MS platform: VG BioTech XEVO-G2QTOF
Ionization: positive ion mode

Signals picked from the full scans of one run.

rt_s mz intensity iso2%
250 287.056 1.2e3 -
252 450.114 9.9e2 -
254 551.103 2.2e3 -
255 434.361 2.5e3 -
256 888.530 4.7e3 -
256 596.415 2.5e3 -
256 742.471 1.2e3 -
257 209.153 2.4e3 -
257 610.158 1.1e3 -
257 236.143 1.3e3 -
258 627.173 6.3e3 -
258 529.206 1.6e3 -
258 609.163 5.2e3 -
258 628.177 2.1e3 -
259 254.153 1.8e3 -
260 610.173 8.9e2 -
261 195.102 1.0e3 -
262 760.475 1.8e3 -
262 133.101 1.7e3 -
262 287.055 1.3e3 -
262 209.154 1.7e3 -
262 191.143 3.3e3 -
262 449.108 1.0e3 -
262 434.363 1.4e4 7
262 758.469 1.5e4 -
263 596.417 1.1e3 -
263 760.489 1.1e3 -
266 649.216 1.5e3 -
266 317.066 1.1e3 -
266 648.213 4.1e3 -
267 209.154 1.7e3 -
267 595.386 1.6e3 -
268 918.479 1.0e4 -
268 594.373 6.2e3 -
268 755.424 2.2e3 17
268 917.476 2.0e4 -
268 593.370 1.7e4 -
268 835.281 9.1e2 -
268 405.175 8.9e2 -
269 834.279 2.1e3 -
269 834.275 1.8e3 -
269 433.114 3.2e3 -
270 649.218 1.9e3 -
270 742.475 3.5e3 -
270 597.421 1.3e3 -
270 630.203 3.1e3 -
271 434.364 1.4e3 -
271 648.213 5.6e3 11
271 596.413 3.2e3 -
271 743.479 1.4e3 -
271 209.155 1.4e3 -
272 636.248 1.9e3 -
272 191.143 4.5e3 -
272 597.412 1.0e3 -
272 137.096 1.4e3 -
272 405.679 1.1e3 -
272 133.101 2.5e3 -
272 919.491 3.6e4 16
273 757.439 2.9e3 6
273 406.182 1.0e3 -
273 595.386 2.6e4 9
273 758.440 1.2e3 -
275 834.280 1.6e3 -
275 463.126 1.4e3 -
276 159.065 1.2e3 -
279 919.483 1.3e3 -
279 919.494 1.3e3 -
280 630.201 3.0e3 -
280 649.215 1.6e3 -
280 633.220 2.2e3 -
280 632.216 5.7e3 -
280 648.211 4.4e3 -
280 631.207 9.3e2 -
280 650.224 1.1e3 -
280 432.350 9.9e2 -
284 834.275 1.4e3 -
284 630.202 1.3e3 -
285 632.223 9.7e2 -
286 818.283 2.6e3 21
288 648.213 6.7e3 11
288 662.247 1.2e3 13
289 818.286 1.3e3 -
289 834.280 1.8e3 -
289 111.020 1.2e3 -
289 648.195 9.3e2 -
291 818.283 1.3e3 -
293 648.212 3.4e3 14
293 579.390 1.3e3 -
293 432.348 3.9e3 -
293 756.454 3.3e3 -
294 757.457 1.4e3 -
296 511.198 1.4e3 -
296 609.172 9.5e2 -
298 742.448 1.4e3 -
298 1197.591 8.9e2 -
298 620.255 2.2e3 -
298 741.444 3.5e3 -
299 1035.538 1.9e3 23
299 580.394 9.3e2 -
299 620.265 8.9e2 -
301 901.480 1.6e3 -
301 577.382 1.1e3 -
301 577.373 9.0e2 -
302 580.395 1.5e3 -
302 905.498 1.3e3 -
303 905.509 1.0e3 -
303 903.497 7.6e3 -
303 579.391 4.9e3 -
303 742.448 1.4e3 -
304 904.500 3.6e3 -
304 593.299 2.7e3 -
304 593.287 1.4e3 -
304 592.296 7.4e3 -
305 741.433 1.0e3 -
306 528.195 1.8e3 -
306 626.164 1.3e3 11
306 609.152 1.3e3 -
306 527.192 5.9e3 -
306 625.161 4.2e3 -
307 497.218 1.0e3 -
307 632.218 4.4e3 10
307 595.189 9.0e2 -
308 613.197 4.4e3 -
309 614.200 1.6e3 -
310 567.227 5.0e3 -
310 585.238 1.0e4 13
310 511.193 1.4e3 -
310 492.174 2.6e3 -
310 590.142 1.0e3 -
310 568.230 1.6e3 -
310 642.185 1.3e3 11
310 1115.324 1.0e3 -
311 361.092 2.9e3 -
311 491.171 8.7e3 -
311 481.187 4.8e3 -
311 589.139 3.3e3 -
311 648.177 5.7e3 -
311 1018.358 1.3e3 -
311 563.196 2.1e3 -
311 649.180 1.9e3 -
312 482.192 1.2e3 -
312 723.361 1.7e3 -
314 611.183 1.5e3 -
315 609.146 1.0e3 -
316 608.155 3.5e3 -
316 509.182 2.6e4 -
316 761.262 1.9e3 -
316 510.186 7.9e3 3
316 607.150 1.0e4 -
316 642.188 9.1e2 -
317 609.155 1.2e3 -
319 1138.373 1.3e3 -
320 592.158 9.8e3 -
320 494.190 1.5e3 -
320 593.157 3.4e3 -
320 609.165 8.7e3 -
320 1137.364 2.4e3 26
320 465.191 2.0e3 -
321 493.186 4.6e3 -
321 483.202 2.7e3 -
321 591.154 3.0e4 -
321 512.200 2.0e3 -
321 594.159 9.2e2 -
321 511.197 6.0e3 -
325 592.143 9.0e2 -
326 565.211 4.5e3 -
327 566.214 1.4e3 -
327 111.020 1.5e3 -
329 569.242 3.6e3 -
329 639.193 2.2e3 -
329 509.181 3.7e3 -
329 570.246 1.2e3 -
329 551.230 2.2e3 -
329 607.145 1.1e3 -
329 607.153 9.1e2 -
330 510.183 1.1e3 -
331 549.216 2.8e3 -
332 531.206 1.3e3 -
333 531.202 8.9e2 -
334 666.193 9.0e2 -
334 527.192 1.4e4 -
334 545.202 3.5e3 -
334 625.159 8.3e3 11
336 583.223 1.3e3 -
337 529.202 1.4e3 -
337 169.086 2.4e3 -
337 465.190 1.2e3 -
338 607.149 1.5e3 -
339 588.260 1.6e3 -
339 588.266 1.6e3 -
342 491.171 1.0e3 -
342 527.191 2.1e3 -
342 509.181 5.6e3 -
343 529.207 6.0e3 7
343 493.185 1.0e3 -
343 511.197 4.2e3 -
345 158.961 1.3e3 -
346 503.210 1.4e3 -
346 503.214 1.5e3 -
347 547.200 1.0e3 -
348 597.202 9.7e3 -
348 598.205 3.1e3 -
348 431.222 1.1e3 -
349 431.226 9.1e2 -
349 549.216 9.5e2 -
351 597.215 1.3e3 -
352 531.207 2.2e3 -
355 1138.378 1.4e3 -
355 483.202 1.1e4 -
355 609.165 2.7e4 -
355 511.197 3.8e3 7
355 529.208 1.1e3 -
355 611.167 3.4e3 -
355 1137.366 3.1e3 22
355 484.206 3.5e3 -
355 650.193 1.3e3 -
355 567.229 1.3e3 -
356 610.169 8.4e3 -
356 1138.379 1.6e3 -
356 169.085 1.2e3 -
356 512.195 9.2e2 -
356 567.215 9.1e2 -
360 572.250 9.6e2 -
361 571.244 1.5e3 -
361 417.244 1.4e3 -
361 551.231 3.5e3 -
361 169.086 9.0e2 -
361 1137.474 9.0e2 -
361 569.243 1.4e4 -
361 435.253 1.1e3 -
361 552.234 1.2e3 -
362 563.196 1.2e3 -
362 511.188 2.2e3 -
362 1077.422 1.8e3 -
362 572.250 1.4e3 -
362 491.171 8.1e3 -
362 509.182 2.9e4 -
362 544.220 3.6e3 -
363 492.174 2.5e3 -
363 565.147 1.0e3 -
367 623.200 1.1e3 -
370 634.305 2.2e3 -
371 158.961 1.2e3 -
371 634.317 1.1e3 -
372 226.179 1.4e3 -
372 511.196 2.5e3 -
373 512.200 8.9e2 -
378 708.369 1.9e3 -
378 707.364 5.1e3 -
380 1070.397 1.1e3 -
380 509.181 2.0e4 7
381 544.218 3.8e3 -
381 572.248 9.0e2 -
385 465.226 9.2e2 -
386 549.215 1.5e3 -
388 553.246 1.8e3 -
388 535.235 1.5e3 -
389 709.379 9.9e2 15
389 447.309 1.7e3 -
389 447.308 1.9e3 -
393 449.324 9.7e2 -
394 158.961 1.2e3 -
397 528.226 1.6e3 -
397 494.188 8.4e3 -
397 528.195 2.7e3 -
398 511.195 4.0e3 -
398 528.222 2.3e3 -
398 493.184 2.6e4 -
398 325.088 1.3e3 -
398 527.190 7.0e3 -
398 549.152 1.0e3 -
403 431.315 1.1e3 -
403 611.378 2.0e3 -
403 1139.544 1.6e3 -
404 449.326 4.9e3 6
404 1140.550 1.0e3 -
404 598.239 1.6e3 -
405 450.325 1.2e3 -
411 509.180 2.3e3 -
411 565.210 1.1e3 -
415 534.224 1.1e3 -
416 533.221 3.5e3 -
443 158.961 9.3e2 -
447 149.023 5.5e3 2
448 177.054 5.6e3 -
458 209.059 1.5e3 -
459 209.061 1.0e3 -
463 172.169 9.0e2 -
464 511.195 1.6e4 6
464 325.088 1.2e3 -
464 493.186 9.6e2 -
518 184.985 9.3e2 -
576 354.409 1.1e3 -
605 90.506 9.0e2 -
605 139.988 1.3e3 -
607 149.022 1.9e3 -
610 184.985 1.5e3 -
612 90.506 1.0e3 -
629 283.262 9.4e2 -
643 111.521 1.0e3 -
644 111.020 7.0e3 -
645 112.018 3.4e3 -
645 90.505 1.2e3 -
647 283.264 9.4e2 -
652 112.018 9.9e2 -
652 570.595 9.6e2 -
653 598.629 2.4e3 -
654 267.268 6.0e3 -
654 526.428 9.5e2 -
656 352.320 1.3e3 -
656 658.505 9.3e2 -
656 626.659 2.3e3 -
657 627.663 1.0e3 -
657 284.265 1.0e3 -
657 283.263 3.8e3 -
658 149.023 1.0e3 -
658 526.434 9.0e2 -
659 377.327 1.3e3 -
660 281.247 1.7e3 -
661 149.021 9.7e2 -
661 794.247 2.5e3 -
661 693.179 1.3e3 -
661 777.249 2.4e3 -
661 793.244 5.9e3 -
662 710.209 1.1e3 -
662 794.261 9.6e2 -
662 171.148 1.0e3 -
663 356.352 1.2e3 -
663 338.342 9.1e3 -
663 283.265 1.6e3 -
663 79.021 1.0e3 -
665 256.263 4.8e3 -
665 190.957 4.7e3 -
665 270.279 3.6e3 -
665 149.931 4.1e3 -
666 188.958 4.8e3 -
667 147.931 4.4e3 -
667 171.149 1.0e3 -
667 282.279 6.3e3 -
668 85.076 2.3e3 -
668 283.282 1.3e3 -
668 146.980 9.4e2 -
668 282.221 1.2e3 -
671 101.071 4.5e3 -
672 271.274 4.0e3 -
673 146.980 9.6e2 -
674 171.148 9.2e2 -
678 338.341 5.0e3 -
678 384.346 2.0e3 -
689 310.309 1.5e3 -
689 284.295 9.2e2 -
690 391.284 8.6e3 -
690 149.023 2.9e3 -
690 167.033 1.0e3 -
691 281.295 1.7e3 -
691 167.034 9.5e2 -
691 429.239 1.6e3 -
691 279.158 1.1e3 -
692 809.540 1.9e3 -
693 853.564 1.2e3 -
694 722.497 1.1e3 -
694 678.467 9.7e2 -
694 744.583 1.3e3 -
695 721.488 2.8e3 23
695 809.537 1.9e3 -
695 853.572 9.1e2 -
695 568.473 9.0e2 -
695 656.524 1.6e3 -
695 853.561 9.6e2 26
695 765.514 2.6e3 -
695 612.506 1.6e3 -
696 677.461 3.2e3 -
696 633.435 2.8e3 -
696 589.409 2.1e3 -
696 545.383 1.4e3 11
696 568.482 1.1e3 -
696 700.560 1.4e3 -
696 678.464 1.2e3 16
696 722.498 1.1e3 -
696 700.553 1.1e3 -
696 721.475 1.1e3 -
697 766.516 1.0e3 -
697 634.444 9.0e2 -
697 810.542 9.5e2 -
697 501.353 9.7e2 -
697 721.501 1.6e3 -
698 589.400 1.0e3 -
698 589.418 1.3e3 -
698 809.544 1.2e3 -
699 656.532 9.7e2 -
700 633.444 9.2e2 -
702 721.485 1.0e3 -
704 419.317 1.1e3 -
714 338.342 1.6e4 -
720 837.570 9.1e2 -
721 793.546 1.2e3 19
721 749.521 1.1e3 -
722 661.466 1.2e3 18
723 705.491 1.1e3 -
728 427.379 1.1e3 -
